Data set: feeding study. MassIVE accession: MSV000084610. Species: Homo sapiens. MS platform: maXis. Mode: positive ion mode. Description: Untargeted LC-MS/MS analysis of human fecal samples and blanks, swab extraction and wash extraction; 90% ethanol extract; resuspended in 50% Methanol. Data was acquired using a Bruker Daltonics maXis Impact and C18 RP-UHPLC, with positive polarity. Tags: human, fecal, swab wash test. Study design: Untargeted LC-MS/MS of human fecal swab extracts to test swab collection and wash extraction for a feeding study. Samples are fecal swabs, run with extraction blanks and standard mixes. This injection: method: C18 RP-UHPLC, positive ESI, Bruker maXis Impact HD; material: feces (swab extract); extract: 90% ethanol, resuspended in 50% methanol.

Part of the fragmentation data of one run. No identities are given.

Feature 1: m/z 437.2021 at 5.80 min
193.081/79
211.097/84
224.104/213
251.119/97
252.100/415
266.121/86
310.105/573
311.109/87
312.120/999
313.125/164

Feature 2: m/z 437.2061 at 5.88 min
123.041/144
123.081/99
192.101/100
209.077/96
224.106/137
237.111/97
251.087/86
252.100/290
312.122/999
313.125/145

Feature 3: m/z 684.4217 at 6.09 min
89.061/178
102.069/105
133.087/317
143.108/301
162.113/999
177.113/144
180.104/165
382.262/107
558.111/112
684.422/364

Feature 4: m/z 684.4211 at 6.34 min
123.041/84
137.057/63
162.112/999
163.115/92
180.103/61
209.079/63
237.110/80
303.171/65
382.256/63
684.428/323

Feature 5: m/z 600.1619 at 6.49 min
266.075/190
278.072/120
294.069/287
410.131/999
411.134/330
412.130/290
454.121/308
455.125/113
456.120/119
600.161/108

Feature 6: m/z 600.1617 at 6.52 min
143.049/113
266.073/170
278.074/129
294.070/279
392.123/120
410.131/999
411.134/312
412.129/241
454.121/381
456.120/102

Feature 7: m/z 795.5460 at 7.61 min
97.066/20
123.043/19
181.084/38
193.086/19
197.080/19
209.078/22
237.112/19
253.106/24
269.251/18
795.547/999

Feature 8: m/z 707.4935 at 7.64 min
113.060/12
123.082/16
177.114/14
181.087/16
193.083/14
197.080/17
209.080/19
271.113/13
329.162/11
707.494/999

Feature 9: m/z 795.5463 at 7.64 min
113.060/13
123.041/21
123.080/15
177.109/10
181.085/11
197.079/16
211.091/12
223.096/10
295.153/11
795.546/999

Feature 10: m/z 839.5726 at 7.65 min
123.042/25
181.086/19
193.082/21
197.081/34
209.077/16
237.114/17
255.120/23
295.153/24
837.437/18
839.572/999

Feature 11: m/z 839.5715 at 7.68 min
123.042/26
133.086/23
137.058/37
181.085/26
195.100/33
209.078/22
237.111/29
267.119/26
269.245/22
839.572/999

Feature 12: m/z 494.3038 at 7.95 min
123.041/97
123.080/92
141.129/81
151.030/103
179.025/89
196.053/999
197.038/119
197.051/120
198.050/221
214.064/195

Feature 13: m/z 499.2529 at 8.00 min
123.042/999
123.081/518
137.058/593
177.087/487
181.085/714
195.100/510
197.080/460
209.079/550
237.114/401
251.126/503

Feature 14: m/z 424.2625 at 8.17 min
95.087/49
123.041/65
123.079/53
144.058/48
151.031/144
179.025/94
196.053/999
197.055/143
198.050/298
214.062/139

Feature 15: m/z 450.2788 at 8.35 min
97.064/82
123.081/135
125.095/87
151.034/108
179.025/101
196.053/999
198.050/260
209.079/110
214.059/93
447.343/114

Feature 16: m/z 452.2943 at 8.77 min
144.057/42
151.031/144
153.029/31
179.027/92
196.053/999
197.040/83
197.056/120
198.050/290
214.064/118
216.061/53

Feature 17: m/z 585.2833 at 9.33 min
123.041/318
181.083/223
197.078/213
209.080/307
237.111/162
295.151/210
299.140/999
301.155/392
329.160/186
341.157/160

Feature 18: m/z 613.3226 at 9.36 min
123.042/999
137.058/553
181.084/628
195.099/423
209.081/625
237.112/711
255.121/486
295.152/648
311.146/461
329.160/579

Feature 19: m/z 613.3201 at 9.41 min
123.041/582
123.082/431
181.085/523
195.098/590
209.079/584
223.064/430
237.112/551
311.148/442
329.160/648
355.071/999

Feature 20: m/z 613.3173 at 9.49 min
123.042/999
181.085/876
195.100/502
197.081/440
209.079/638
237.111/680
255.124/469
295.151/490
311.149/578
329.158/472

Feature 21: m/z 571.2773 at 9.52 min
123.042/999
123.081/428
137.057/477
181.084/589
195.100/443
197.078/469
209.077/456
237.111/580
311.145/383
329.161/508

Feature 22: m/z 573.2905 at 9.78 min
123.042/741
137.058/498
181.083/457
195.101/447
197.079/534
223.095/403
237.112/401
255.121/708
329.160/788
571.473/999

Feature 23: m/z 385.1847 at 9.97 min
97.065/250
121.063/300
123.043/799
123.080/501
137.059/366
183.064/519
195.099/291
197.080/337
237.110/391
255.122/999

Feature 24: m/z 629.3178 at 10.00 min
123.042/999
123.081/461
137.058/500
195.102/453
197.078/494
209.080/503
237.111/505
253.108/467
323.148/477
329.159/790

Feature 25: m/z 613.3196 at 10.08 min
123.043/999
123.081/526
181.085/565
197.079/559
209.079/648
237.112/656
255.121/549
295.152/508
311.147/805
329.159/853

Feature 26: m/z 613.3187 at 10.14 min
97.065/473
123.042/999
123.081/726
137.058/599
181.086/751
195.100/534
237.110/767
295.153/630
311.147/755
329.159/775

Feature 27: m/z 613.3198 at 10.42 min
123.042/767
123.081/707
181.085/839
195.101/660
197.079/579
237.109/649
295.153/593
311.148/644
323.150/569
329.159/999

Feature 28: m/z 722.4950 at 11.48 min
439.208/162
495.270/907
496.274/294
551.332/999
552.336/352
607.393/867
608.399/424
663.458/605
664.460/298
685.439/160

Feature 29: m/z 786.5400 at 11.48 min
123.082/171
124.088/999
209.079/127
495.271/287
551.330/369
552.334/185
607.396/408
608.398/202
663.460/332
664.460/208

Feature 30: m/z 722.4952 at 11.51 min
439.206/154
495.270/869
496.273/310
551.332/999
552.335/360
607.395/809
608.400/348
663.457/634
664.461/285
685.440/138

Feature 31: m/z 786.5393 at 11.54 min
124.088/999
125.091/69
495.271/289
496.271/127
551.332/450
552.337/130
607.395/522
608.397/212
663.458/416
664.459/160

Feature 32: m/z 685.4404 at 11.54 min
123.042/45
123.082/92
137.059/34
137.097/32
181.084/44
255.121/32
329.158/42
369.190/35
381.189/33
685.439/999

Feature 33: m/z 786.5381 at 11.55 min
124.088/999
125.091/108
495.270/342
496.275/99
551.332/367
552.337/132
607.395/273
608.398/157
663.460/278
664.461/170

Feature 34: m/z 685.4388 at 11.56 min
97.065/93
123.081/148
137.059/104
209.079/89
255.123/95
311.150/77
329.158/131
381.192/73
385.186/108
685.440/999

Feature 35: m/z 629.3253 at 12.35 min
123.043/668
137.060/501
181.086/423
197.080/455
209.083/588
255.125/652
311.154/468
323.150/438
329.163/999
341.164/449

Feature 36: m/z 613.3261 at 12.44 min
123.044/983
137.058/469
181.086/761
195.102/438
223.098/471
237.113/626
255.125/504
295.155/493
311.151/677
329.163/999

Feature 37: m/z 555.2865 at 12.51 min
123.044/999
179.070/440
181.088/620
195.103/562
209.082/475
235.134/514
237.113/722
253.108/469
295.156/709
311.153/442

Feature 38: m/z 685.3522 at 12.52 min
123.043/779
137.060/518
197.083/479
209.081/516
255.125/552
311.151/439
329.162/999
341.163/462
381.193/481
385.191/520

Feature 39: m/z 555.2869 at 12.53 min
123.044/999
137.060/525
181.087/694
195.101/581
197.083/472
209.083/573
237.113/664
251.130/441
295.157/589
555.288/395

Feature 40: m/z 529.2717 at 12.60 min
123.044/999
137.059/294
181.087/592
193.086/332
195.103/677
197.081/681
209.082/751
223.099/406
237.114/466
255.124/485

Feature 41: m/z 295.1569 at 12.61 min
123.044/130
123.083/137
137.060/96
179.072/796
195.101/221
221.121/113
235.096/172
237.115/999
293.142/194
295.158/178

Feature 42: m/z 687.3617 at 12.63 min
123.044/829
181.087/561
209.083/631
237.112/517
255.123/626
329.165/999
369.194/523
381.195/535
385.190/791
685.449/679

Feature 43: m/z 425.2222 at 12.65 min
123.045/589
179.071/449
181.087/686
193.086/416
195.101/493
209.082/392
223.098/385
237.115/999
295.159/462
425.225/432

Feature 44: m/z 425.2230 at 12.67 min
123.044/829
179.071/507
181.086/552
193.087/441
195.102/605
209.083/449
223.098/623
237.115/999
295.156/452
425.222/453

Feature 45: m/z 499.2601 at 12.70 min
123.044/999
137.060/630
181.087/553
195.103/562
197.082/554
209.083/383
237.115/599
251.130/422
255.124/483
497.281/426

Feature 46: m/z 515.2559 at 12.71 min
123.044/999
137.061/443
181.087/534
195.102/290
197.082/541
209.084/343
237.115/396
253.145/280
255.125/384
267.127/322

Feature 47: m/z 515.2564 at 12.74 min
123.044/999
137.059/474
165.057/362
181.086/463
195.103/605
197.082/552
209.083/583
223.099/393
237.115/427
255.126/480

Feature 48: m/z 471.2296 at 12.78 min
123.044/999
181.088/545
193.088/346
197.083/453
207.104/350
209.083/950
237.113/344
255.125/332
267.129/415
469.252/309

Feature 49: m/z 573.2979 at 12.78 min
123.044/999
137.059/505
179.071/415
181.088/613
195.103/405
197.084/479
209.082/413
237.114/514
255.125/451
329.167/771

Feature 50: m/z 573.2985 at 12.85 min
123.043/999
137.060/377
181.087/626
195.103/515
197.083/619
209.083/407
237.113/630
255.127/519
311.150/432
329.164/679

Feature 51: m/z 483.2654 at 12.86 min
123.044/999
181.087/537
195.104/366
209.083/660
223.099/415
235.135/492
237.117/789
295.158/551
481.253/434
481.281/488

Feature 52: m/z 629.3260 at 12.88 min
123.044/966
137.060/445
181.089/550
195.103/474
197.083/651
237.114/443
255.125/376
311.153/554
323.154/400
329.162/999

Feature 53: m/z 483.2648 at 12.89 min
123.044/999
137.060/443
177.091/349
181.087/508
193.088/466
209.083/560
223.098/487
237.114/796
295.157/503
481.280/359

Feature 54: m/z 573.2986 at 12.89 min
123.044/999
137.060/765
181.087/631
195.103/564
197.082/819
223.099/542
235.136/460
255.125/760
295.158/666
329.162/746

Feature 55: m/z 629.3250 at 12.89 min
123.045/912
137.060/760
181.087/786
197.082/848
209.083/595
237.116/666
255.126/733
311.154/604
323.156/631
329.163/999

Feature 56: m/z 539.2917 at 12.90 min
123.044/999
181.087/706
193.088/533
195.102/701
221.119/514
237.115/663
251.128/539
277.148/482
295.120/473
295.157/451

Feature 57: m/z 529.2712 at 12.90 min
123.044/999
137.060/410
181.087/630
195.101/317
197.083/528
209.084/679
237.116/447
253.111/346
255.124/407
267.125/410

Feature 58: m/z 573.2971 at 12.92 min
123.044/999
137.060/499
181.088/617
195.103/607
197.082/617
209.083/518
255.126/710
295.157/559
311.150/569
329.164/910

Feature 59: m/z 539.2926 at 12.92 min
123.044/958
181.087/999
193.089/516
195.103/616
209.083/543
235.136/563
237.116/608
251.129/573
295.157/470
537.271/468

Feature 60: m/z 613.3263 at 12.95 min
123.044/999
137.060/508
195.103/457
197.082/542
209.085/529
237.114/582
255.126/432
295.157/532
311.154/795
329.163/803

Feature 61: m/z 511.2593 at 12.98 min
123.043/785
137.060/393
179.071/389
181.086/553
193.087/413
209.082/999
223.097/447
237.112/641
267.125/616
509.264/520

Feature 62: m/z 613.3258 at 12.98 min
123.044/999
137.061/495
181.087/740
183.066/414
195.104/419
237.115/473
295.158/551
311.151/718
329.165/821
341.164/542

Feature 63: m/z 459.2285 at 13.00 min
123.044/999
137.060/712
181.086/590
183.066/473
195.103/400
197.082/638
209.084/381
237.113/363
255.125/758
269.139/543

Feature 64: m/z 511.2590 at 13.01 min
123.044/999
181.088/672
193.087/510
195.102/485
197.081/515
209.084/723
223.098/505
237.114/525
267.124/777
509.271/637

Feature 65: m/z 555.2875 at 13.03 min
123.044/999
181.086/734
193.088/492
195.103/683
209.082/606
237.114/929
267.124/421
295.121/430
295.157/626
553.298/441

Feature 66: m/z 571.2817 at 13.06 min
123.043/999
137.058/618
181.086/898
195.103/586
197.081/556
209.081/559
237.112/502
267.125/535
295.155/497
329.163/875

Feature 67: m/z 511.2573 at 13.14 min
123.044/635
181.085/578
193.087/531
197.082/434
209.080/999
223.096/405
235.134/404
237.113/748
267.124/543
511.251/430

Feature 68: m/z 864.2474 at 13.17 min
89.061/98
133.087/135
144.079/179
166.092/95
177.114/107
188.108/94
226.954/305
362.927/90
861.478/91
864.247/999

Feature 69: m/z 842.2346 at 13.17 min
133.087/157
144.076/119
158.965/90
166.092/114
177.114/86
226.953/999
227.957/73
362.928/198
430.914/145
842.233/252
